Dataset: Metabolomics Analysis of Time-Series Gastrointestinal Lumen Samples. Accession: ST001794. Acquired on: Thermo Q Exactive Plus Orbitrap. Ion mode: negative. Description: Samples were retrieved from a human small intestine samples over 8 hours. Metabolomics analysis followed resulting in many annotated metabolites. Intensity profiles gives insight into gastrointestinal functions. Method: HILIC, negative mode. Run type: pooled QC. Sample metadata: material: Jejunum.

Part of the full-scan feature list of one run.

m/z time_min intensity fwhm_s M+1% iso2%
91.002 4.50 7.6e5 3 - -
80.915 4.50 1.0e6 1 - -
78.917 4.50 9.8e5 1 - -
448.305 4.51 2.9e6 9 30 5
274.977 4.52 9.6e5 3 7 101
528.231 4.53 7.3e5 4 24 99
80.915 4.55 1.3e7 4 - -
91.002 4.55 8.5e5 3 - -
78.917 4.57 1.2e7 5 - -
160.841 4.57 1.0e6 4 - -
182.823 4.57 8.2e5 6 - -
222.763 4.57 1.1e6 8 - -
80.915 4.59 1.3e7 3 - -
224.762 4.59 8.5e5 8 - -
270.945 4.60 1.3e7 5 7 97
111.007 4.60 7.5e5 3 - -
78.917 4.61 4.8e6 3 - -
482.293 4.62 2.3e6 3 30 4
112.985 4.63 8.9e5 6 - -
100.932 4.64 9.3e5 2 - -
142.997 4.65 2.6e6 4 6 -
129.018 4.65 1.9e6 4 - -
191.018 4.65 8.9e5 9 - -
89.023 4.66 3.8e6 11 - -
99.007 4.66 2.5e6 4 - -
112.986 4.66 1.0e6 5 - -
100.932 4.66 1.0e6 4 - -
347.024 4.66 1.0e6 7 15 -
142.997 4.66 2.7e6 3 6 1
111.007 4.66 1.5e6 9 6 1
173.008 4.67 4.7e6 8 7 -
226.995 4.69 1.1e7 8 7 32
99.007 4.69 2.6e6 2 5 -
254.014 4.69 1.3e6 8 7 -
61.987 4.69 7.4e5 8 - -
281.050 4.73 1.2e6 8 11 -
89.023 4.73 5.1e6 4 4 1
91.002 4.73 8.9e5 10 - -
100.932 4.74 7.8e5 2 - -
91.002 4.80 1.0e6 9 - -
640.332 4.83 1.3e6 10 36 10
448.305 4.85 1.9e8 13 29 5
897.619 4.85 2.2e6 9 51 13
112.076 4.85 2.1e6 13 - -
511.300 4.85 7.3e5 12 - -
112.078 4.86 1.0e6 12 - -
89.023 4.88 2.9e6 3 - -
91.002 4.90 9.7e5 2 - -
91.002 4.94 8.9e5 1 - -
89.023 4.96 3.4e6 5 - -
91.002 4.96 9.8e5 5 - -
89.023 5.00 5.9e6 3 3 -
91.002 5.04 8.0e5 1 - -
89.023 5.04 6.5e6 8 - -
173.008 5.06 7.9e5 18 - -
132.866 5.08 7.7e5 5 - -
243.061 5.10 2.7e6 4 11 2
289.067 5.10 9.7e5 3 11 3
279.038 5.10 9.7e5 4 10 27
91.002 5.11 8.7e5 5 4 -
112.050 5.12 4.8e6 3 4 -
510.251 5.13 2.2e6 3 27 4
506.347 5.13 2.1e6 4 31 6
115.069 5.13 1.8e6 3 3 -
254.622 5.13 1.7e6 3 30 -
91.002 5.14 8.6e5 5 - -
89.023 5.17 6.1e6 2 - -
230.102 5.18 8.5e5 5 12 -
496.272 5.22 3.7e6 3 29 3
91.002 5.22 8.2e5 1 - -
132.866 5.22 7.9e5 6 - -
89.023 5.26 5.3e6 3 - -
132.866 5.28 7.8e5 3 - -
499.291 5.30 9.4e5 5 - -
91.002 5.30 9.0e5 8 - -
512.267 5.31 1.6e7 3 31 4
510.251 5.31 9.3e5 2 34 -
132.866 5.31 7.8e5 3 - -
255.630 5.32 2.3e6 3 30 -
241.118 5.33 4.6e6 4 12 1
498.288 5.34 3.3e6 5 - -
89.023 5.37 6.2e6 2 - -
194.102 5.37 2.6e6 4 8 1
173.008 5.37 9.3e5 7 7 2
142.997 5.37 9.3e5 2 5 -
281.050 5.38 8.5e5 6 - -
91.002 5.38 8.5e5 3 - -
512.303 5.39 1.4e6 4 28 4
132.866 5.42 8.4e5 3 - -
251.077 5.42 7.9e5 3 10 -
195.086 5.44 3.8e6 4 8 1
231.063 5.44 1.0e6 4 8 33
89.023 5.45 6.1e6 6 - -
226.995 5.45 1.7e6 5 7 31
239.076 5.45 1.0e6 4 9 2
132.866 5.45 9.1e5 4 - -
165.075 5.48 1.7e6 3 7 -
91.002 5.48 9.5e5 5 - -
498.084 5.52 1.2e6 4 34 -
501.286 5.52 2.9e6 4 22 -
498.501 5.52 8.4e5 3 26 -
498.287 5.53 2.7e8 4 30 4
124.572 5.53 2.9e6 4 - -
124.575 5.53 1.4e6 4 - -
124.822 5.53 9.1e5 4 - -
91.002 5.55 9.9e5 4 - -
496.272 5.56 9.1e5 3 27 -
568.360 5.56 2.2e6 2 31 7
566.344 5.58 2.9e6 2 30 -
554.344 5.58 1.5e6 2 30 5
91.002 5.58 8.6e5 4 - -
293.629 5.60 7.8e5 3 33 -
564.329 5.60 2.4e6 2 30 -
540.329 5.62 2.3e7 2 28 5
60.037 5.62 8.1e5 1 - -
60.037 5.63 7.3e5 1 - -
556.329 5.65 1.7e7 3 33 6
538.313 5.65 1.0e6 2 26 -
279.613 5.66 7.9e6 3 31 -
476.276 5.66 1.8e6 3 27 4
91.002 5.67 8.6e5 10 - -
132.866 5.68 7.5e5 7 - -
197.067 5.69 2.1e6 3 8 1
226.995 5.69 9.9e5 34 - -
277.155 5.71 1.5e6 3 16 2
89.023 5.73 3.5e6 9 - -
554.314 5.73 2.6e6 2 32 -
462.285 5.73 2.0e6 4 27 2
151.025 5.76 2.2e6 3 5 -
157.035 5.78 1.2e6 1 - -
277.155 5.78 2.2e6 3 16 2
280.621 5.80 9.2e6 2 30 -
562.250 5.80 3.0e6 2 29 8
279.613 5.81 1.3e6 3 27 -
91.002 5.81 8.3e5 8 - -
157.035 5.81 6.4e6 3 4 1
89.023 5.84 3.0e6 2 - -
328.161 5.85 7.9e5 2 34 -
132.866 5.85 7.3e5 4 - -
464.277 5.86 1.2e6 2 24 4
132.866 5.87 7.8e5 2 - -
367.102 5.89 2.4e6 23 20 3
481.243 5.91 2.7e6 3 26 5
342.238 5.92 1.0e6 3 20 2
89.023 5.94 3.5e6 19 4 1
209.065 5.95 2.9e6 4 8 -
199.036 5.95 2.0e6 4 7 33
355.166 5.96 1.4e6 2 41 -
464.300 5.98 2.0e6 3 27 5
185.030 6.00 6.4e6 10 6 -
228.036 6.00 4.2e6 10 7 1
142.024 6.00 1.6e6 9 4 1
140.009 6.00 7.2e5 8 4 -
512.267 6.01 1.3e6 3 30 3
723.379 6.03 1.0e6 2 39 10
263.103 6.03 7.2e5 3 13 -
526.246 6.05 1.1e6 2 30 4
181.035 6.09 2.9e6 3 7 -
142.024 6.13 7.9e5 3 - -
528.298 6.15 1.4e6 2 30 5
91.002 6.15 9.0e5 16 - -
215.031 6.15 8.3e5 9 - -
514.283 6.16 2.1e6 2 28 4
316.165 6.16 1.8e6 3 17 2
243.170 6.21 6.5e6 3 13 1
227.102 6.22 1.9e6 2 10 1
231.930 6.22 9.9e5 38 - -
91.002 6.22 8.4e5 2 3 -
263.139 6.22 7.5e5 2 16 -
116.075 6.24 2.5e6 2 - -
464.300 6.26 3.3e8 3 29 5
116.075 6.26 3.5e6 3 - -
116.077 6.26 1.8e6 3 - -
116.326 6.26 1.0e6 3 - -
514.282 6.29 1.9e8 2 30 4
517.283 6.29 2.1e6 3 22 -
128.570 6.29 2.1e6 3 - -
128.573 6.29 1.1e6 2 - -
514.494 6.29 9.3e5 2 31 -
91.002 6.33 9.5e5 9 3 -
277.155 6.35 1.0e6 3 15 -
263.627 6.37 1.2e6 2 29 -
185.044 6.37 9.3e5 5 9 -
528.262 6.37 8.6e6 2 30 5
287.611 6.41 7.8e5 3 30 -
89.023 6.42 1.6e6 30 - -
91.002 6.45 8.2e5 15 - -
578.245 6.47 8.7e5 2 32 9
288.618 6.47 2.0e6 2 30 -
367.102 6.49 2.5e6 24 19 -
259.075 6.54 2.2e6 3 10 5
524.298 6.56 1.5e6 2 28 6
231.930 6.56 1.2e6 31 - -
181.035 6.58 2.9e6 3 7 1
228.036 6.66 1.1e7 4 7 1
185.030 6.66 2.2e6 4 5 1
457.081 6.66 9.8e5 3 14 3
91.002 6.67 8.2e5 7 - -
411.075 6.73 7.6e5 6 12 -
182.030 6.75 2.3e6 6 6 1
